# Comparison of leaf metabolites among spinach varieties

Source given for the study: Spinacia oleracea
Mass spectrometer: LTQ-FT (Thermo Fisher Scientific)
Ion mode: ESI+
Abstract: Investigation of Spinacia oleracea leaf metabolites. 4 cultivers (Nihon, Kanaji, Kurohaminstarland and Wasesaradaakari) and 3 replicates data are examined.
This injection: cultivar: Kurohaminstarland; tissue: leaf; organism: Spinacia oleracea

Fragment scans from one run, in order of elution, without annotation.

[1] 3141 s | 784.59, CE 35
315.20 (5), 316.41 (4), 329.28 (4), 336.10 (4), 396.02 (5), 491.25 (100), 492.31 (96), 493.44 (5), 502.37 (4), 504.32 (17), 507.31 (27), 519.42 (9), 520.27 (8), 522.45 (8), 524.96 (5), 533.08 (25), 534.25 (38), 535.32 (8), 553.67 (22), 562.92 (15), 622.53 (5), 766.79 (8)

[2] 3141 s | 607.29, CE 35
395.19 (9), 547.26 (100), 548.37 (16), 575.20 (6), 579.29 (10)

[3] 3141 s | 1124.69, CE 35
899.55 (2), 995.60 (7), 1038.55 (4), 1062.76 (2), 1065.96 (22), 1066.62 (100), 1067.60 (2), 1096.57 (5), 1106.59 (29)

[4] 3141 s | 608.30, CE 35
395.23 (8), 396.23 (7), 448.20 (5), 547.34 (100), 548.27 (82), 549.33 (7), 575.25 (6), 576.29 (5), 579.27 (8), 580.26 (11)

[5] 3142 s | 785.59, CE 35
397.20 (4), 491.30 (13), 492.28 (7), 493.29 (5), 502.33 (6), 504.16 (6), 504.83 (4), 507.21 (100), 519.35 (52), 520.40 (3), 534.22 (8), 535.28 (3), 592.19 (3), 601.65 (4), 644.61 (4), 654.37 (7), 675.39 (8), 702.49 (3), 729.62 (3), 739.16 (7), 739.79 (5), 767.64 (7)

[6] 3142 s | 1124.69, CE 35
995.61 (7), 1038.58 (4), 1066.50 (100), 1067.69 (2), 1096.54 (3), 1106.55 (26)

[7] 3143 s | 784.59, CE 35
241.08 (6), 307.52 (9), 331.33 (9), 341.03 (6), 491.21 (100), 492.36 (75), 493.23 (8), 499.43 (10), 502.39 (11), 504.21 (13), 505.08 (7), 507.29 (43), 519.23 (11), 520.31 (16), 522.18 (24), 530.13 (5), 533.44 (45), 534.38 (26), 595.89 (6), 667.72 (10), 702.43 (7), 725.40 (6)

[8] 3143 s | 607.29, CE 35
395.20 (9), 519.31 (3), 547.24 (100), 548.34 (14), 575.25 (5), 579.24 (18), 580.25 (3)

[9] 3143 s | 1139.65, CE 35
1010.69 (4), 1053.58 (4), 1081.59 (100), 1111.59 (4), 1121.59 (39)

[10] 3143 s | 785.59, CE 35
397.01 (10), 431.15 (3), 488.45 (3), 491.31 (15), 492.41 (10), 493.34 (6), 502.61 (3), 504.61 (4), 507.23 (100), 508.39 (3), 519.26 (41), 520.29 (7), 522.41 (4), 533.12 (6), 534.47 (4), 535.29 (13), 548.32 (4), 662.72 (4), 675.28 (10), 739.60 (17), 765.57 (3), 767.50 (8)

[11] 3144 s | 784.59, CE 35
396.41 (16), 491.33 (100), 492.54 (55), 502.36 (43), 504.29 (36), 507.19 (40), 519.25 (19), 520.28 (34), 522.38 (13), 533.31 (48), 534.28 (42), 555.52 (13), 561.68 (12), 564.70 (14), 600.44 (19), 671.33 (11), 686.22 (18), 693.53 (15), 703.17 (16), 720.18 (16), 762.55 (10), 768.43 (12)

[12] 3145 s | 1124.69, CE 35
995.60 (7), 1038.55 (4), 1065.82 (11), 1066.60 (100), 1067.55 (3), 1096.65 (4), 1106.62 (27)

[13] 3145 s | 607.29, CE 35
395.17 (9), 519.35 (3), 547.27 (100), 548.31 (17), 575.23 (5), 578.59 (3), 579.24 (25), 580.22 (4)

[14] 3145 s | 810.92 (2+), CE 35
308.22 (5), 439.03 (5), 456.27 (5), 665.92 (23), 679.78 (62), 680.45 (47), 722.40 (21), 723.03 (10), 727.65 (12), 736.32 (100), 737.02 (89), 788.09 (27), 793.21 (12), 793.91 (6), 994.39 (6), 1065.43 (14), 1066.54 (6), 1164.51 (30), 1165.53 (15), 1166.61 (5), 1221.53 (13), 1222.55 (8)

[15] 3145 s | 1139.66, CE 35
1010.59 (3), 1053.54 (3), 1081.56 (100), 1111.54 (3), 1121.56 (37)

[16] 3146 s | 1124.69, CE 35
995.55 (7), 1038.60 (4), 1065.96 (15), 1066.66 (100), 1096.60 (4), 1106.65 (30)

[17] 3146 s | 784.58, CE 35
387.60 (9), 467.15 (11), 475.28 (9), 491.20 (100), 492.37 (24), 498.45 (7), 501.78 (10), 502.44 (17), 504.40 (40), 505.95 (23), 519.37 (38), 520.41 (46), 522.65 (9), 533.60 (32), 534.38 (8), 535.50 (7), 557.41 (10), 663.99 (7), 671.59 (22), 672.51 (10), 717.62 (7), 767.72 (11)

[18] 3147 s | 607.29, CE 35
395.20 (9), 519.23 (5), 547.27 (100), 548.31 (15), 575.22 (6), 579.29 (28), 580.31 (5)

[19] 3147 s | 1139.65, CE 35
1010.70 (3), 1053.66 (3), 1081.56 (100), 1111.63 (3), 1121.61 (41)

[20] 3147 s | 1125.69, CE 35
995.54 (2), 996.64 (7), 1039.59 (4), 1066.77 (17), 1067.60 (100), 1068.66 (3), 1097.54 (3), 1107.55 (29)

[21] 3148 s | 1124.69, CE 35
864.52 (2), 995.61 (8), 1038.73 (4), 1062.66 (2), 1065.84 (11), 1066.59 (100), 1096.60 (4), 1106.61 (28)

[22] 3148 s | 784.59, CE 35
271.02 (27), 337.56 (12), 478.13 (11), 491.32 (19), 492.48 (22), 502.44 (94), 504.57 (20), 505.28 (26), 506.32 (39), 507.35 (22), 519.29 (34), 520.21 (100), 522.28 (33), 533.04 (26), 553.53 (31), 570.35 (12), 643.52 (14), 685.45 (16), 691.65 (15), 740.48 (14), 765.65 (23), 769.33 (25)

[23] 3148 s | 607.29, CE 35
395.23 (9), 519.23 (4), 547.24 (100), 548.31 (18), 575.29 (5), 579.19 (28), 580.33 (5), 589.24 (2)

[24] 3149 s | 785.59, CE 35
260.36 (17), 267.22 (12), 445.05 (16), 463.44 (14), 507.27 (83), 519.33 (100), 521.45 (24), 522.40 (15), 533.26 (20), 535.47 (27), 548.05 (18), 553.22 (16), 556.34 (14), 592.33 (15), 593.17 (14), 605.31 (11), 654.17 (17), 675.30 (14), 739.52 (70), 753.76 (28), 756.88 (16), 767.53 (53)

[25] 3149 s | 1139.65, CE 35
1010.50 (4), 1053.56 (3), 1081.55 (100), 1082.58 (2), 1111.59 (3), 1121.58 (39)

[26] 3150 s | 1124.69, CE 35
864.49 (2), 995.57 (7), 1038.69 (4), 1065.81 (17), 1066.60 (100), 1096.54 (4), 1106.08 (5), 1106.68 (23)

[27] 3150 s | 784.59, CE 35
287.47 (14), 315.57 (8), 418.37 (8), 485.30 (19), 491.15 (97), 492.35 (44), 502.40 (18), 504.34 (13), 506.26 (21), 519.23 (42), 520.36 (100), 522.15 (16), 533.33 (27), 534.44 (12), 622.14 (9), 627.53 (14), 643.47 (10), 711.30 (8), 724.87 (11), 747.92 (8), 758.67 (9), 767.73 (10)

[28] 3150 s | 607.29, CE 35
395.18 (11), 519.33 (4), 547.28 (100), 548.30 (14), 575.19 (6), 579.22 (27), 580.22 (4)

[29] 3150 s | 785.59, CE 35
317.31 (20), 469.23 (17), 492.42 (25), 493.28 (17), 502.43 (50), 504.47 (42), 505.35 (36), 506.70 (46), 507.36 (70), 519.14 (72), 520.14 (70), 521.34 (45), 535.31 (43), 593.32 (52), 602.50 (23), 611.67 (19), 644.40 (21), 645.17 (16), 654.31 (18), 727.30 (16), 739.49 (100), 767.57 (80)

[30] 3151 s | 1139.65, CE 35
1010.49 (5), 1053.57 (3), 1081.54 (100), 1111.62 (2), 1121.58 (36)

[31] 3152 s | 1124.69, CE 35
864.44 (2), 995.02 (4), 995.63 (7), 1038.66 (4), 1066.04 (36), 1066.65 (100), 1067.65 (2), 1096.74 (4), 1106.04 (4), 1106.66 (29)

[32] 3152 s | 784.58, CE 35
287.29 (10), 396.23 (7), 491.17 (41), 492.24 (18), 502.08 (6), 504.28 (20), 505.25 (86), 506.37 (39), 519.45 (100), 520.40 (77), 521.19 (6), 522.34 (14), 533.36 (25), 534.29 (15), 553.97 (13), 557.25 (6), 606.42 (7), 672.52 (6), 717.38 (7), 738.34 (8), 766.45 (8), 767.55 (8)

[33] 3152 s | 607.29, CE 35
395.21 (12), 519.24 (3), 547.25 (100), 548.24 (15), 575.24 (6), 579.17 (23), 580.36 (4)

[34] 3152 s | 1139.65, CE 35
1010.54 (4), 1053.58 (3), 1081.52 (100), 1111.60 (3), 1121.57 (33)

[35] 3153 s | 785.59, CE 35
243.25 (10), 477.02 (10), 491.34 (11), 502.24 (18), 503.52 (17), 504.73 (24), 505.44 (24), 506.27 (17), 507.19 (52), 519.25 (21), 520.44 (29), 521.38 (24), 523.18 (11), 533.29 (15), 558.64 (17), 593.39 (16), 643.51 (10), 645.62 (14), 654.25 (22), 739.42 (100), 753.05 (10), 767.60 (16)

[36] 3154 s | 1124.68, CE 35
995.65 (6), 1038.63 (3), 1066.50 (100), 1096.73 (3), 1106.57 (24)

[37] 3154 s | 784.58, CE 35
343.50 (7), 453.05 (3), 453.92 (3), 462.84 (9), 491.36 (15), 492.38 (17), 502.30 (11), 505.24 (100), 506.30 (34), 507.29 (4), 519.37 (78), 520.44 (72), 522.28 (9), 533.26 (17), 534.05 (8), 562.20 (3), 599.42 (4), 655.50 (3), 732.50 (4), 740.15 (2), 752.36 (2), 766.40 (5)

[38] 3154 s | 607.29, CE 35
395.24 (13), 519.18 (3), 547.26 (100), 548.35 (14), 575.21 (6), 579.23 (15), 580.36 (3)

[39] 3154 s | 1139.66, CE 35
914.55 (2), 1010.57 (4), 1053.65 (4), 1081.57 (100), 1111.68 (3), 1121.57 (42)

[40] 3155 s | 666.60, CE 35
308.29 (54), 356.97 (72), 360.81 (100), 367.22 (40), 373.42 (45), 382.70 (46), 397.22 (55), 422.35 (48), 423.51 (53), 427.38 (65), 434.80 (49), 460.75 (92), 477.26 (29), 481.67 (64), 502.02 (75), 579.01 (37), 596.21 (23), 620.10 (75), 623.10 (47), 628.78 (60), 633.62 (58), 658.45 (23)

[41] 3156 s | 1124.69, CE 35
995.54 (6), 1038.59 (4), 1066.50 (100), 1096.65 (4), 1106.57 (25)

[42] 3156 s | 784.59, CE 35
230.17 (4), 288.28 (10), 335.97 (6), 454.40 (5), 491.35 (18), 498.35 (7), 502.38 (8), 505.37 (100), 506.28 (92), 507.31 (7), 519.24 (42), 520.29 (96), 521.49 (18), 522.44 (13), 591.22 (11), 604.87 (4), 615.44 (8), 621.25 (5), 643.45 (42), 767.22 (5), 768.49 (3), 769.57 (7)

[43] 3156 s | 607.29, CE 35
395.21 (16), 519.34 (2), 547.28 (100), 548.25 (14), 575.22 (6), 579.26 (13), 580.32 (2)

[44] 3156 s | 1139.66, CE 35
1010.49 (4), 1053.56 (3), 1081.53 (100), 1082.57 (2), 1111.64 (3), 1121.58 (37)

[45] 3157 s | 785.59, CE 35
266.91 (8), 320.43 (9), 449.38 (9), 462.48 (17), 491.48 (38), 493.32 (20), 502.41 (12), 505.46 (32), 506.31 (91), 507.20 (100), 519.23 (32), 520.38 (38), 521.42 (54), 522.38 (9), 533.41 (19), 593.08 (17), 643.74 (11), 644.59 (24), 654.45 (17), 723.27 (11), 739.63 (56), 767.28 (24)

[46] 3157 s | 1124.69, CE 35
864.48 (2), 995.51 (7), 1038.62 (4), 1066.50 (100), 1096.58 (4), 1106.64 (24)

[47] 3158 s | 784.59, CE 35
287.33 (10), 336.53 (2), 387.31 (3), 433.16 (3), 492.35 (5), 502.52 (10), 504.57 (14), 505.22 (97), 506.27 (100), 507.38 (3), 519.28 (67), 520.44 (62), 533.50 (2), 535.16 (3), 548.10 (4), 589.56 (2), 622.53 (4), 643.61 (3), 681.67 (4), 761.34 (3), 764.44 (3), 766.46 (8)

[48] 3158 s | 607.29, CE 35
395.19 (16), 519.26 (2), 547.25 (100), 548.24 (12), 575.21 (6), 579.26 (14)

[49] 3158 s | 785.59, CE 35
317.20 (9), 436.22 (9), 491.15 (42), 492.46 (13), 493.43 (11), 494.52 (8), 504.74 (17), 505.65 (56), 506.46 (69), 507.41 (79), 519.10 (24), 520.16 (87), 521.34 (100), 533.23 (36), 535.44 (21), 547.83 (17), 548.53 (12), 593.32 (11), 654.42 (14), 727.63 (12), 739.48 (96), 767.49 (32)

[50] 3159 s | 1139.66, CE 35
1010.47 (5), 1053.53 (3), 1081.55 (100), 1111.48 (2), 1121.58 (38)

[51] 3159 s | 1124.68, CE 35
995.60 (7), 1038.67 (4), 1066.50 (100), 1096.55 (4), 1106.62 (25)

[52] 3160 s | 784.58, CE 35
287.20 (3), 491.22 (3), 502.34 (5), 504.57 (13), 505.24 (100), 506.29 (43), 519.25 (60), 520.37 (30), 533.17 (3), 603.40 (2), 621.40 (2), 622.52 (2), 765.67 (3)

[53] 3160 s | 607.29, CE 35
395.26 (19), 547.29 (100), 548.32 (15), 575.20 (6), 579.38 (12)

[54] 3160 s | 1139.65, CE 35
1010.56 (4), 1053.48 (3), 1081.52 (100), 1111.57 (3), 1121.58 (36)

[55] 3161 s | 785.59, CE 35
317.37 (12), 491.32 (65), 502.29 (38), 503.50 (13), 504.48 (17), 505.29 (46), 506.32 (93), 507.32 (79), 519.20 (37), 520.28 (100), 521.40 (71), 522.21 (11), 532.97 (14), 535.36 (31), 548.18 (41), 593.16 (16), 654.25 (18), 667.79 (11), 682.55 (11), 739.54 (61), 767.44 (32), 768.13 (11)

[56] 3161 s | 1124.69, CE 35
864.48 (2), 995.65 (6), 1038.58 (3), 1065.85 (12), 1066.59 (100), 1096.66 (3), 1106.61 (26)

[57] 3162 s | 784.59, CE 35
269.25 (2), 319.18 (3), 344.14 (4), 491.15 (3), 492.62 (3), 502.18 (4), 503.98 (12), 505.29 (100), 506.26 (84), 519.22 (44), 520.35 (65), 522.22 (2), 533.37 (5), 553.57 (4), 589.19 (4), 628.40 (3), 636.76 (3), 643.18 (5), 765.78 (6)

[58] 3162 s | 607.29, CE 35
395.24 (20), 519.26 (3), 547.23 (100), 548.22 (16), 575.21 (6), 579.23 (12), 580.32 (2)

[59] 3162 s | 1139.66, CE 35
1010.55 (4), 1053.62 (2), 1081.56 (100), 1111.54 (3), 1121.58 (37)

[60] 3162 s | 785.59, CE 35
317.27 (13), 491.37 (99), 505.02 (55), 506.18 (95), 507.21 (100), 519.57 (36), 520.44 (45), 521.48 (53), 533.44 (19), 535.33 (53), 548.39 (12), 558.75 (9), 610.17 (11), 623.53 (9), 643.55 (10), 644.49 (11), 646.47 (12), 651.42 (9), 672.42 (9), 727.37 (18), 739.51 (57), 767.43 (50)

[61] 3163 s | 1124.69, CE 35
864.55 (2), 995.71 (7), 1038.61 (4), 1065.77 (17), 1066.60 (100), 1096.66 (3), 1105.87 (3), 1106.63 (24)

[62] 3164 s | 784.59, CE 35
243.49 (4), 475.83 (3), 484.11 (2), 502.27 (5), 504.48 (17), 505.30 (100), 506.30 (56), 519.33 (51), 520.36 (48), 522.28 (14), 533.07 (2), 535.34 (2), 553.99 (2), 621.51 (3), 631.43 (3), 643.43 (7), 670.41 (2), 684.68 (2), 766.76 (3)

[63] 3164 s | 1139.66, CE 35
1010.45 (5), 1053.58 (3), 1081.56 (100), 1082.54 (3), 1111.62 (2), 1121.59 (40)
